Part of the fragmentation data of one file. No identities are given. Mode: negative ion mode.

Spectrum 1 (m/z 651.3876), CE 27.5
> 651.3865	33
> 619.3612	59
> 409.2365	10
> 391.2252	23
> 363.1210	8
> 255.2328	80
> 209.1182	30
> 152.9958	54
> 96.9696	8
> 78.9591	100

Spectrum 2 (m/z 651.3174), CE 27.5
> 59.0138	100

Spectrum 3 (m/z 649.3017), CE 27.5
> 649.3030	28
> 545.2908	25
> 147.0452	100
> 61.9883	29
> 59.0138	50

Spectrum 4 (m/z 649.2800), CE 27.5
> 147.0450	15
> 121.0296	100
> 61.9883	42
> 59.0138	15

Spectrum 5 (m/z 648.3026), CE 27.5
> 61.9883	100

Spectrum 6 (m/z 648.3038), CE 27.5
> 61.9883	100

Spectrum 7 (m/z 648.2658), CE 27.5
> 61.9883	100

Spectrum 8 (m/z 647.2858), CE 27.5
> 61.9883	22
> 59.0138	100

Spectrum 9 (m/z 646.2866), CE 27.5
> 61.9883	100

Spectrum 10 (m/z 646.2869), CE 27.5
> 61.9883	100

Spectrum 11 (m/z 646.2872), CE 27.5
> 61.9883	100

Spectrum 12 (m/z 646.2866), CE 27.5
> 61.9883	100

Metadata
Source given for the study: Melia azedarach
Acquired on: Q Exactive
Study: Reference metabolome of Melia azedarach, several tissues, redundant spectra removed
